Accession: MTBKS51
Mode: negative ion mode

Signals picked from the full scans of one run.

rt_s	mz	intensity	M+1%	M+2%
1034	998.791	3.5e1	-	-
1034	125.905	2.8e1	-	-
1035	899.675	7.6e1	74	-
1035	847.634	4.5e1	-	-
1035	1059.784	4.1e1	-	-
1035	1090.827	3.6e1	-	-
1035	409.276	3.4e1	-	-
1035	123.908	3.1e1	-	-
1035	1066.794	6.4e1	-	-
1035	1117.826	6.2e1	-	-
1035	1103.838	6.0e1	-	-
1035	951.743	5.5e1	-	-
1035	996.788	5.4e1	-	-
1035	905.680	4.7e1	-	-
1035	1175.869	4.1e1	-	-
1035	992.721	4.1e1	-	-
1035	1145.857	3.9e1	-	-
1035	1440.052	3.8e1	-	-
1035	1022.737	3.5e1	-	-
1035	1020.782	3.3e1	-	-
1035	767.621	3.2e1	-	-
1035	803.586	3.2e1	-	-
1035	1223.844	2.4e1	-	-
1036	987.798	6.5e1	-	-
1036	719.528	4.1e1	-	-
1036	1184.829	3.8e1	-	-
1036	1026.807	3.7e1	-	-
1036	946.709	3.5e1	-	-
1036	1235.846	2.4e1	-	-
1036	1055.762	6.4e1	-	-
1036	999.801	4.5e1	-	-
1036	709.523	4.5e1	-	-
1036	1017.757	3.0e1	-	-
1037	1163.851	6.9e1	-	-
1037	933.674	5.8e1	-	-
1037	939.687	4.1e1	-	-
1037	807.651	3.5e1	-	-
1037	1189.864	2.5e1	-	-
1037	1226.889	5.4e1	-	-
1037	599.372	4.9e1	-	-
1037	1172.847	2.4e1	-	-
1038	1131.844	7.3e1	-	-
1038	845.614	5.1e1	-	-
1038	971.736	3.3e1	-	-
1038	741.520	2.1e1	-	-
1038	735.549	6.7e1	-	-
1038	438.356	5.2e1	-	-
1038	1109.855	4.5e1	-	-
1038	1143.836	4.3e1	-	-
1038	1080.803	3.6e1	-	-
1038	1160.857	2.5e1	-	-
1038	118.932	2.3e1	-	-
1039	777.567	4.4e1	-	-
1039	747.475	3.2e1	-	-
1039	848.630	2.7e1	-	-
1039	809.633	2.0e1	-	-
1039	1058.794	5.9e1	-	-
1039	1073.772	5.0e1	-	-
1039	1056.786	4.4e1	-	-
1040	1148.848	7.7e1	-	-
1040	806.626	6.5e1	-	-
1040	997.786	6.4e1	-	-
1040	1124.876	6.0e1	-	-
1040	1142.832	5.9e1	-	-
1040	925.680	5.5e1	-	-
1040	705.488	5.1e1	-	-
1040	1006.776	5.1e1	-	-
1040	1338.008	3.1e1	-	-
1040	877.636	3.0e1	-	-
1040	781.611	6.4e1	-	-
1040	787.577	4.6e1	-	-
1040	1240.883	4.4e1	-	-
1040	614.448	2.6e1	-	-
1041	735.561	5.5e1	-	-
1041	1176.884	4.0e1	-	-
1041	1009.741	3.8e1	-	-
1041	782.634	3.3e1	-	-
1041	1066.779	6.1e1	-	-
1041	1094.852	6.0e1	-	-
1041	623.463	4.9e1	-	-
1041	745.454	4.4e1	-	-
1041	656.492	4.4e1	-	-
1041	1138.848	3.6e1	-	-
1041	983.778	3.0e1	-	-
1042	919.711	6.3e1	-	-
1042	776.564	5.5e1	-	-
1042	994.739	5.1e1	-	-
1042	713.186	2.7e1	-	-
1042	798.590	6.1e1	-	-
1042	981.793	5.5e1	-	-
1042	641.458	5.0e1	-	-
1042	1152.841	3.9e1	-	-
1042	736.563	3.6e1	-	-
1042	849.647	3.2e1	-	-
1042	925.247	2.9e1	-	-
1043	1352.005	3.4e1	-	-
1043	1088.786	3.0e1	-	-
1043	1027.814	2.9e1	-	-
1043	113.930	6.6e1	-	-
1043	773.594	5.6e1	-	-
